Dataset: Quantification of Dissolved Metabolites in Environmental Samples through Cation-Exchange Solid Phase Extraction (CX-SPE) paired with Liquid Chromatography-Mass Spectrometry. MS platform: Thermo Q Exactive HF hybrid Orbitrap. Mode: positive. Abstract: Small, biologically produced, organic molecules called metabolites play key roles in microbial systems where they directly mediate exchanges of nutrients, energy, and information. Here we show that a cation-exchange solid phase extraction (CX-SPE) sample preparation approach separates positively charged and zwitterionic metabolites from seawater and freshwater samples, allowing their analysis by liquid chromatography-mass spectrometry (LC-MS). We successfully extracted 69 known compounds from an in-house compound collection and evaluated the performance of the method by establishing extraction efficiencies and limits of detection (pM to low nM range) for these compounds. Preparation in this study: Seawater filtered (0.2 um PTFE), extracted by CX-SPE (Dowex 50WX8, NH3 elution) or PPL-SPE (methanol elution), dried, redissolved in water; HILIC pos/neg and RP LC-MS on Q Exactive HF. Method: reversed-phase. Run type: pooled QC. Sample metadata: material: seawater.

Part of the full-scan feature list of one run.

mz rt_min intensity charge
134.081 0.70 2.4e5 -
457.834 0.70 2.2e5 -
802.033 0.70 2.2e5 -
198.085 0.70 2.1e5 -
119.045 0.70 2.1e5 -
589.808 0.70 2.1e5 -
103.051 0.70 1.8e5 -
542.812 0.70 1.7e5 -
431.903 0.70 1.7e5 -
268.980 0.70 1.7e5 -
149.027 0.70 1.7e5 -
461.120 0.70 1.6e5 -
224.113 0.70 1.6e5 -
138.969 0.70 1.6e5 -
501.877 0.70 1.4e5 -
593.854 0.70 1.4e5 -
382.890 0.70 1.3e5 -
129.066 0.70 3.8e5 -
252.144 0.70 3.1e5 -
266.123 0.70 2.4e5 -
161.092 0.70 2.4e5 -
141.066 0.70 2.4e5 -
371.187 0.70 2.2e5 -
360.150 0.70 1.9e5 -
206.102 0.70 1.9e5 -
188.035 0.70 1.7e5 -
113.035 0.70 1.5e5 -
222.097 0.70 1.5e5 -
140.038 0.70 1.4e5 -
289.916 0.70 1.4e5 -
202.107 0.70 1.2e5 -
393.119 0.70 9.1e4 -
178.107 0.71 4.2e5 -
111.056 0.71 2.9e5 -
99.056 0.71 2.3e5 -
164.079 0.71 1.6e5 -
94.019 0.71 1.5e5 -
291.130 0.71 1.4e5 -
339.038 0.71 1.3e5 -
151.062 0.71 1.1e5 -
232.926 0.71 9.3e4 -
123.097 0.71 4.3e5 -
117.066 0.71 3.0e5 -
244.079 0.71 2.6e5 -
275.991 0.71 2.1e5 -
142.098 0.71 1.7e5 -
136.047 0.71 1.5e5 -
90.092 0.71 1.2e5 -
126.022 0.71 1.1e5 -
245.965 0.71 1.0e5 -
360.969 0.71 9.8e4 -
227.954 0.72 2.4e5 -
355.900 0.72 1.3e5 -
134.033 0.72 9.6e4 -
101.071 0.72 9.5e4 -
105.104 0.72 8.9e4 -
375.038 0.72 6.0e4 -
115.076 0.72 3.6e5 -
97.029 0.72 3.3e5 -
317.056 0.72 3.2e5 -
91.055 0.72 2.2e5 -
166.107 0.72 1.6e5 -
235.165 0.72 1.1e5 -
337.153 0.72 1.0e5 -
99.092 0.72 8.0e4 -
223.013 0.72 7.7e4 -
119.086 0.72 7.5e4 -
226.033 0.72 7.4e4 -
185.944 0.73 3.1e5 -
94.006 0.73 2.9e5 -
97.065 0.73 2.4e5 -
145.009 0.73 1.7e5 -
123.103 0.73 1.4e5 -
234.097 0.73 1.2e5 -
270.922 0.73 1.2e5 -
232.027 0.73 1.1e5 -
130.977 0.73 1.1e5 -
184.043 0.73 1.1e5 -
291.044 0.73 1.0e5 -
346.009 0.73 8.2e4 -
191.983 0.73 7.3e4 -
233.010 0.73 5.5e4 -
199.169 0.73 3.6e5 -
269.062 0.73 3.5e5 -
216.020 0.73 3.4e5 -
193.004 0.73 3.3e5 -
274.122 0.73 3.2e5 -
204.087 0.73 3.0e5 -
113.060 0.73 2.6e5 -
345.078 0.73 1.6e5 -
127.112 0.73 1.1e5 -
274.090 0.73 1.1e5 -
113.096 0.73 1.1e5 -
379.122 0.73 9.4e4 -
222.999 0.73 9.3e4 -
129.091 0.74 2.7e5 -
98.985 0.74 2.5e5 -
114.067 0.74 2.1e5 -
144.079 0.74 2.1e5 -
139.112 0.74 1.5e5 -
223.095 0.74 8.8e4 -
149.100 0.74 7.7e4 -
187.996 0.74 7.5e4 -
133.065 0.74 7.3e4 -
115.948 0.74 7.3e4 -
97.076 0.74 2.8e5 -
108.045 0.74 2.2e5 -
259.005 0.74 8.7e4 -
211.062 0.74 8.4e4 -
136.043 0.74 7.8e4 -
185.154 0.74 6.8e4 -
217.089 0.75 4.2e5 -
215.087 0.75 2.4e5 -
129.102 0.75 1.8e5 -
125.096 0.75 1.7e5 -
99.081 0.75 1.6e5 -
122.071 0.75 1.1e5 -
256.941 0.75 1.1e5 -
180.883 0.75 9.2e4 -
516.011 0.75 7.5e4 -
242.562 0.75 7.4e4 -
204.123 0.75 7.3e4 -
109.076 0.75 5.4e4 -
181.139 0.75 5.4e4 -
101.079 0.75 4.9e4 -
101.060 0.75 3.7e5 -
122.060 0.75 3.3e5 -
252.971 0.75 2.5e5 -
100.937 0.75 1.6e5 -
97.005 0.75 1.5e5 -
157.122 0.75 1.5e5 -
109.102 0.75 1.4e5 -
297.968 0.75 1.2e5 -
259.966 0.75 1.1e5 -
96.003 0.75 9.8e4 -
134.118 0.75 8.8e4 -
228.232 0.75 5.7e4 -
204.044 0.76 4.3e5 -
216.142 0.76 3.7e5 -
307.083 0.76 3.6e5 -
188.092 0.76 2.3e5 -
139.143 0.76 2.0e5 -
131.082 0.76 1.7e5 -
306.076 0.76 1.4e5 -
113.071 0.76 1.4e5 -
136.039 0.76 1.3e5 -
125.130 0.76 1.0e5 -
250.991 0.76 1.0e5 -
204.033 0.76 9.9e4 -
115.087 0.76 8.3e4 -
98.091 0.76 8.1e4 -
108.081 0.76 7.8e4 -
425.177 0.76 2.5e5 -
266.124 0.76 2.1e5 -
173.043 0.76 2.1e5 -
111.081 0.76 1.9e5 -
95.086 0.76 1.5e5 -
172.038 0.76 1.3e5 -
312.117 0.76 1.3e5 -
215.993 0.76 1.2e5 -
169.122 0.76 1.0e5 -
125.082 0.76 7.7e4 -
260.001 0.76 7.4e4 -
109.065 0.76 6.7e4 -
168.066 0.76 6.4e4 -
174.015 0.77 1.4e5 -
165.009 0.77 9.2e4 -
152.017 0.77 8.7e4 -
308.091 0.77 8.0e4 -
188.025 0.77 7.6e4 -
447.159 0.77 7.3e4 -
125.071 0.77 7.3e4 -
131.090 0.77 7.1e4 -
322.070 0.77 6.5e4 -
186.185 0.77 6.1e4 -
199.975 0.77 4.3e5 -
125.003 0.77 3.9e5 -
137.971 0.77 3.1e5 -
102.536 0.77 2.9e5 -
161.006 0.77 2.7e5 -
201.009 0.77 2.3e5 -
208.955 0.77 2.0e5 -
164.030 0.77 1.8e5 -
247.943 0.77 1.7e5 -
185.006 0.77 1.7e5 -
356.059 0.77 1.6e5 -
110.522 0.77 1.5e5 -
249.937 0.77 1.5e5 -
165.988 0.77 1.4e5 -
149.940 0.77 1.4e5 -
109.023 0.77 1.3e5 -
139.988 0.77 1.3e5 -
173.014 0.77 1.3e5 -
174.953 0.77 1.1e5 -
172.097 0.77 1.1e5 -
190.029 0.77 1.0e5 -
189.034 0.77 9.2e4 -
265.910 0.77 9.2e4 -
343.090 0.77 8.0e4 -
185.092 0.77 5.8e4 -
200.076 0.78 4.0e5 -
190.979 0.78 3.9e5 -
279.493 0.78 3.8e5 -
399.145 0.78 3.8e5 -
106.992 0.78 3.7e5 -
166.053 0.78 3.7e5 -
172.956 0.78 3.5e5 -
268.146 0.78 3.2e5 -
149.038 0.78 2.8e5 -
340.155 0.78 2.6e5 -
149.953 0.78 1.9e5 -
225.996 0.78 1.9e5 -
239.951 0.78 1.9e5 -
144.037 0.78 1.6e5 -
185.024 0.78 1.6e5 -
293.491 0.78 1.6e5 -
162.034 0.78 1.6e5 -
162.045 0.78 1.5e5 -
222.961 0.78 1.5e5 -
207.044 0.78 1.4e5 -
302.064 0.78 1.4e5 -
177.034 0.78 1.4e5 -
272.997 0.78 1.3e5 -
261.981 0.78 1.2e5 -
116.977 0.78 1.2e5 -
188.050 0.78 1.2e5 -
135.044 0.78 1.1e5 -
193.989 0.78 1.1e5 -
330.951 0.78 1.1e5 -
160.055 0.78 1.0e5 -
292.079 0.78 1.0e5 -
176.959 0.78 9.9e4 -
163.002 0.78 8.8e4 -
205.029 0.78 8.6e4 -
134.003 0.78 8.5e4 -
275.978 0.78 8.4e4 -
149.014 0.78 7.7e4 -
313.961 0.78 7.6e4 -
115.051 0.78 7.5e4 -
250.956 0.78 7.2e4 -
174.112 0.78 7.1e4 -
192.123 0.78 7.1e4 -
190.065 0.78 6.7e4 -
136.994 0.78 4.0e5 -
161.050 0.78 3.6e5 -
144.024 0.78 3.2e5 -
147.034 0.78 2.5e5 -
194.966 0.78 1.7e5 -
165.034 0.78 1.6e5 -
136.062 0.78 1.5e5 -
167.963 0.78 1.5e5 -
266.075 0.78 1.4e5 -
233.967 0.78 1.3e5 -
133.032 0.78 1.2e5 -
201.976 0.78 1.1e5 -
160.030 0.78 1.1e5 -
265.496 0.78 1.0e5 -
147.023 0.78 9.9e4 -
203.976 0.78 9.9e4 -
321.078 0.78 9.5e4 -
153.033 0.78 8.9e4 -
169.960 0.78 8.6e4 -
174.985 0.78 8.5e4 -
121.021 0.78 7.5e4 -
159.000 0.78 7.4e4 -
184.969 0.78 7.3e4 -
202.993 0.79 3.8e5 -
174.034 0.79 2.6e5 -
122.547 0.79 1.7e5 -
151.950 0.79 1.4e5 -
369.152 0.79 1.2e5 -
152.036 0.79 1.1e5 -
153.949 0.79 1.0e5 -
156.024 0.79 1.0e5 -
109.017 0.79 9.4e4 -
101.116 0.79 9.1e4 -
279.029 0.79 7.8e4 -
109.040 0.79 7.6e4 -
103.087 0.79 6.9e4 -
132.004 0.79 4.3e5 -
147.031 0.79 3.8e5 -
320.074 0.79 2.6e5 -
196.048 0.79 1.3e5 -
251.125 0.79 1.2e5 -
268.086 0.79 9.8e4 -
210.019 0.79 9.3e4 -
184.540 0.79 7.3e4 -
115.958 0.79 5.8e4 -
165.984 0.79 5.6e4 -
218.529 0.80 3.6e5 -
202.029 0.80 2.1e5 -
130.967 0.80 1.6e5 -
201.033 0.80 1.5e5 -
131.930 0.80 1.0e5 -
223.988 0.80 1.0e5 -
152.995 0.80 9.5e4 -
209.965 0.80 9.0e4 -
260.505 0.80 7.2e4 -
172.977 0.80 6.8e4 -
202.039 0.80 5.6e4 -
148.977 0.80 2.0e5 -
413.035 0.80 1.8e5 -
208.039 0.80 1.6e5 -
171.138 0.80 1.1e5 -
164.067 0.80 9.5e4 -
415.030 0.80 9.0e4 -
94.046 0.80 8.9e4 -
174.087 0.80 7.0e4 -
199.181 0.80 5.9e4 -
225.196 0.80 5.2e4 -
158.118 0.80 4.6e4 -
352.059 0.81 3.9e5 -
216.518 0.81 3.7e5 -
111.969 0.81 1.7e5 -
153.074 0.81 1.7e5 -
176.001 0.81 8.1e4 -
157.085 0.81 7.9e4 -
166.029 0.81 7.1e4 -
101.985 0.81 5.9e4 -
252.974 0.81 5.8e4 -
166.086 0.81 5.4e4 -
171.993 0.81 2.7e5 -
330.059 0.81 2.1e5 -
232.527 0.81 1.9e5 -
423.019 0.81 1.7e5 -
294.118 0.81 1.6e5 -
395.024 0.81 1.5e5 -
285.996 0.81 1.2e5 -
159.055 0.81 1.1e5 -
224.504 0.81 1.0e5 -
110.522 0.81 9.8e4 -
237.533 0.81 8.2e4 -
227.975 0.81 6.4e4 -
171.959 0.81 6.2e4 -
138.995 0.81 4.9e4 -
101.079 0.81 4.8e4 -
437.008 0.81 4.7e4 -
134.102 0.81 4.5e4 -
248.032 0.82 3.6e5 -
130.050 0.82 3.5e5 -
225.524 0.82 3.4e5 -
432.029 0.82 2.1e5 -
137.988 0.82 1.9e5 -
128.951 0.82 1.9e5 -
127.076 0.82 1.5e5 -
294.000 0.82 1.0e5 -
139.982 0.82 9.4e4 -
176.055 0.82 6.8e4 -
227.983 0.82 5.6e4 -
157.097 0.82 5.1e4 -
371.086 0.82 4.7e4 -
246.091 0.82 1.2e5 -
126.990 0.82 1.2e5 -
221.059 0.82 8.3e4 -
155.082 0.83 1.5e5 -
355.060 0.83 1.5e5 -
114.972 0.83 1.5e5 -
114.964 0.83 5.8e4 -
127.039 0.83 5.2e4 -
152.118 0.83 5.1e4 -
111.040 0.84 4.3e5 -
199.988 0.84 3.1e5 -
111.021 0.84 2.5e5 -
168.016 0.84 1.8e5 -
110.522 0.84 1.1e5 -
125.043 0.84 1.0e5 -
169.977 0.84 9.4e4 -
155.070 0.84 5.6e4 -
218.975 0.84 2.3e5 -
266.043 0.84 1.2e5 -
164.062 0.84 1.0e5 -
124.097 0.84 9.2e4 -
192.160 0.84 8.1e4 -
163.039 0.84 6.1e4 -
213.925 0.85 6.5e4 -
202.017 0.85 4.9e4 -
228.232 0.85 4.7e4 -
278.027 0.85 2.4e5 -
99.014 0.85 7.2e4 -
136.051 0.85 5.1e4 -
339.069 0.86 2.0e5 -
191.023 0.86 1.1e5 -
153.055 0.86 9.9e4 -
114.967 0.86 6.7e4 -
119.086 0.86 6.4e4 -
213.969 0.86 5.3e4 -
183.989 0.86 5.2e4 -
188.564 0.86 1.3e5 -
112.018 0.86 8.5e4 -
260.001 0.86 7.9e4 -
213.277 0.86 7.4e4 -
180.984 0.86 6.8e4 -
100.510 0.86 6.1e4 -
252.046 0.86 5.3e4 -
124.048 0.86 5.0e4 -
98.090 0.87 1.1e5 -
107.071 0.87 1.0e5 -
308.091 0.87 7.4e4 -
97.515 0.87 6.9e4 -
156.966 0.87 6.6e4 -
